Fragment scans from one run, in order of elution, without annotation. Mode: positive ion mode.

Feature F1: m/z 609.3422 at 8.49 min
261.128 / 5%; 279.230 / 4%; 433.350 / 6%; 507.344 / 5%; 508.358 / 3%; 529.413 / 8%; 530.408 / 4%; 606.456 / 4%; 607.326 / 16%; 607.443 / 5%; 609.341 / 100%

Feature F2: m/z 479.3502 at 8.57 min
159.112 / 5%; 199.153 / 6%; 205.120 / 6%; 227.144 / 5%; 231.144 / 6%; 395.327 / 6%; 413.340 / 15%; 423.327 / 4%; 441.333 / 8%; 477.336 / 19%; 479.351 / 100%

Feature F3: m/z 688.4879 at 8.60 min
108.083 / 19%; 115.073 / 22%; 117.089 / 50%; 175.134 / 22%; 211.092 / 19%; 313.201 / 21%; 331.210 / 30%; 341.234 / 17%; 389.249 / 35%; 445.288 / 19%; 447.300 / 36%; 483.370 / 23%; 505.346 / 100%; 563.375 / 39%; 621.425 / 39%; 622.428 / 18%; 684.951 / 24%; 685.419 / 32%; 685.484 / 63%; 686.498 / 36%

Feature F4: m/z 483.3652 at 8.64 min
481.356 / 8%; 483.366 / 100%

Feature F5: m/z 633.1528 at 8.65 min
223.064 / 1%; 225.057 / 1%; 227.036 / 1%; 267.000 / 1%; 281.046 / 1%; 285.032 / 1%; 287.005 / 1%; 301.056 / 1%; 355.065 / 1%; 357.070 / 2%; 358.068 / 1%; 373.098 / 1%; 431.092 / 1%; 629.467 / 1%; 630.088 / 1%; 630.405 / 2%; 630.462 / 4%; 630.912 / 2%; 631.434 / 2%; 633.153 / 100%

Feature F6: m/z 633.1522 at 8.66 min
73.046 / 1%; 225.050 / 1%; 268.995 / 1%; 281.053 / 1%; 285.006 / 1%; 297.081 / 1%; 333.201 / 2%; 355.070 / 2%; 357.073 / 1%; 358.057 / 1%; 431.092 / 1%; 629.474 / 1%; 630.460 / 3%; 630.909 / 1%; 631.438 / 3%; 633.152 / 100%

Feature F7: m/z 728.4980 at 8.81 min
337.101 / 1%; 591.442 / 1%; 599.423 / 1%; 724.976 / 5%; 725.498 / 14%; 725.836 / 9%; 726.169 / 8%; 726.513 / 5%; 726.832 / 2%; 728.501 / 100%

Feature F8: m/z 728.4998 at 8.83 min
184.888 / 1%; 337.104 / 1%; 414.298 / 1%; 685.427 / 1%; 724.968 / 1%; 725.498 / 6%; 725.560 / 2%; 725.834 / 9%; 726.169 / 6%; 726.504 / 5%; 726.562 / 1%; 726.832 / 1%; 726.918 / 1%; 728.500 / 100%

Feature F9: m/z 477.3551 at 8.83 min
184.888 / 7%; 458.789 / 4%; 475.402 / 3%; 477.356 / 100%

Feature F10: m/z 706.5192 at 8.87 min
108.084 / 90%; 115.074 / 48%; 117.090 / 33%; 137.107 / 41%; 157.121 / 57%; 166.126 / 29%; 175.132 / 34%; 233.174 / 30%; 333.034 / 22%; 337.107 / 100%; 365.133 / 43%; 389.249 / 20%; 521.205 / 33%; 577.273 / 42%; 651.346 / 73%; 702.953 / 26%; 703.477 / 54%; 703.541 / 35%; 704.453 / 24%; 704.520 / 20%

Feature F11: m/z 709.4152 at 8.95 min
117.088 / 9%; 135.076 / 5%; 147.880 / 8%; 157.102 / 6%; 365.132 / 6%; 423.194 / 7%; 447.290 / 6%; 653.354 / 9%; 706.470 / 26%; 706.971 / 24%; 707.164 / 6%; 707.398 / 23%; 707.484 / 100%; 709.418 / 84%

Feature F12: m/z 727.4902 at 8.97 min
174.111 / 4%; 184.885 / 5%; 337.103 / 8%; 550.489 / 5%; 568.502 / 6%; 724.412 / 6%; 724.497 / 10%; 725.498 / 100%; 725.625 / 5%; 725.831 / 97%; 727.490 / 85%

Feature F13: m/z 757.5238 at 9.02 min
457.313 / 1%; 753.469 / 1%; 754.555 / 2%; 755.565 / 5%; 755.991 / 1%; 757.522 / 100%

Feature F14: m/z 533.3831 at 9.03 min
223.128 / 2%; 318.791 / 4%; 363.790 / 6%; 381.801 / 2%; 408.794 / 4%; 453.785 / 2%; 489.805 / 2%; 531.386 / 21%; 533.381 / 100%

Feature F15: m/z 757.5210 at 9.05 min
365.136 / 1%; 389.249 / 1%; 457.317 / 1%; 754.553 / 1%; 755.492 / 1%; 755.574 / 2%; 757.521 / 100%

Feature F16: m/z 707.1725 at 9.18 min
117.090 / 2%; 117.956 / 1%; 137.103 / 1%; 223.061 / 1%; 225.061 / 1%; 281.052 / 1%; 283.049 / 1%; 301.058 / 1%; 355.071 / 1%; 356.073 / 1%; 357.069 / 3%; 361.025 / 1%; 365.136 / 3%; 366.143 / 1%; 431.091 / 1%; 477.357 / 1%; 679.465 / 1%; 704.472 / 1%; 704.533 / 1%; 705.496 / 2%; 707.171 / 100%

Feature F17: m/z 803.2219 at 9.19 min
184.885 / 3%; 233.176 / 3%; 337.105 / 4%; 365.134 / 6%; 502.260 / 6%; 620.531 / 3%; 799.606 / 7%; 801.550 / 5%; 801.600 / 4%; 803.220 / 100%

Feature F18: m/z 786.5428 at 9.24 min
82.065 / 1%; 108.084 / 1%; 115.072 / 1%; 117.090 / 1%; 137.106 / 1%; 146.910 / 1%; 167.143 / 1%; 175.134 / 1%; 184.079 / 1%; 186.121 / 1%; 276.232 / 1%; 277.217 / 1%; 291.218 / 1%; 371.250 / 1%; 389.246 / 1%; 447.297 / 1%; 586.522 / 1%; 604.522 / 1%; 617.476 / 1%; 621.416 / 1%; 783.601 / 3%; 783.881 / 1%; 784.192 / 1%; 784.503 / 1%; 784.593 / 3%; 786.543 / 100%

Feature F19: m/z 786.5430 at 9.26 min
117.086 / 1%; 217.191 / 1%; 371.237 / 1%; 737.502 / 1%; 783.597 / 2%; 783.888 / 1%; 784.203 / 1%; 784.550 / 1%; 784.604 / 2%; 784.859 / 1%; 786.542 / 100%

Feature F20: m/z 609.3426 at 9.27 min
109.100 / 2%; 161.133 / 3%; 205.193 / 3%; 217.194 / 2%; 285.215 / 2%; 405.349 / 8%; 407.371 / 2%; 423.362 / 100%; 424.363 / 18%; 606.477 / 3%; 607.324 / 16%; 607.419 / 3%; 607.455 / 2%; 609.342 / 52%

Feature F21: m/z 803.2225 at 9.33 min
260.236 / 3%; 622.544 / 4%; 799.558 / 3%; 801.541 / 7%; 801.595 / 5%; 803.223 / 100%

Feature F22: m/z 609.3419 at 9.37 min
133.101 / 2%; 145.098 / 2%; 190.899 / 2%; 407.370 / 2%; 425.376 / 2%; 606.463 / 3%; 606.503 / 4%; 607.326 / 22%; 607.444 / 3%; 607.499 / 3%; 607.527 / 4%; 609.342 / 100%

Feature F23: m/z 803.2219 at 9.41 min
389.253 / 3%; 505.334 / 4%; 634.457 / 3%; 679.460 / 5%; 737.520 / 5%; 800.197 / 5%; 800.624 / 4%; 801.553 / 4%; 801.594 / 5%; 803.221 / 100%

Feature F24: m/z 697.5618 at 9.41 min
190.901 / 6%; 694.489 / 4%; 695.540 / 24%; 697.561 / 100%

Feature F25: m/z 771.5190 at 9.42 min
117.091 / 5%; 337.106 / 4%; 389.249 / 6%; 411.361 / 5%; 748.518 / 9%; 769.579 / 7%; 771.520 / 100%

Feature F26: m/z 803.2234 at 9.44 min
99.076 / 6%; 115.075 / 3%; 117.089 / 9%; 157.107 / 4%; 175.129 / 4%; 186.124 / 3%; 215.145 / 3%; 313.198 / 4%; 331.202 / 6%; 371.241 / 4%; 389.251 / 7%; 447.293 / 8%; 448.300 / 4%; 503.316 / 5%; 505.333 / 7%; 506.329 / 3%; 546.365 / 3%; 563.376 / 9%; 619.418 / 3%; 621.428 / 6%; 622.417 / 4%; 678.450 / 3%; 679.460 / 7%; 735.487 / 3%; 737.507 / 5%; 738.505 / 3%; 795.538 / 6%; 800.583 / 3%; 801.539 / 3%; 801.615 / 4%; 803.222 / 100%

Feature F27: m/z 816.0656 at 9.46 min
117.958 / 1%; 261.223 / 1%; 278.247 / 2%; 337.099 / 1%; 356.352 / 1%; 409.269 / 1%; 621.415 / 1%; 634.588 / 5%; 635.580 / 3%; 652.588 / 7%; 653.593 / 2%; 812.570 / 2%; 813.593 / 1%; 814.550 / 8%; 816.066 / 100%

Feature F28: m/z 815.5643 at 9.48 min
261.221 / 1%; 278.248 / 1%; 447.290 / 1%; 634.579 / 4%; 635.587 / 2%; 636.589 / 1%; 652.588 / 2%; 653.588 / 1%; 813.594 / 1%; 815.563 / 100%

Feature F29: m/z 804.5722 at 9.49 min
81.029 / 16%; 99.078 / 8%; 115.074 / 14%; 117.090 / 34%; 157.101 / 19%; 157.120 / 23%; 175.130 / 31%; 186.120 / 11%; 215.144 / 10%; 233.173 / 22%; 291.218 / 11%; 313.198 / 17%; 331.207 / 10%; 371.239 / 13%; 387.233 / 11%; 389.251 / 40%; 429.288 / 9%; 447.293 / 52%; 448.302 / 20%; 503.320 / 12%; 505.334 / 51%; 506.335 / 9%; 563.379 / 41%; 564.383 / 13%; 619.404 / 12%; 621.418 / 36%; 677.446 / 11%; 679.463 / 33%; 680.462 / 19%; 735.486 / 10%; 737.504 / 40%; 738.513 / 13%; 793.534 / 10%; 795.542 / 20%; 796.556 / 15%; 802.886 / 100%

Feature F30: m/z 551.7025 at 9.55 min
81.068 / 10%; 174.071 / 11%; 483.224 / 10%; 551.704 / 100%

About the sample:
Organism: Homo sapiens
Instrument: maXis
Treatment: before probiotic supplement
Method: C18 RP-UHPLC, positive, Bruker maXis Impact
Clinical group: pregnant
Material: rectal swab
Data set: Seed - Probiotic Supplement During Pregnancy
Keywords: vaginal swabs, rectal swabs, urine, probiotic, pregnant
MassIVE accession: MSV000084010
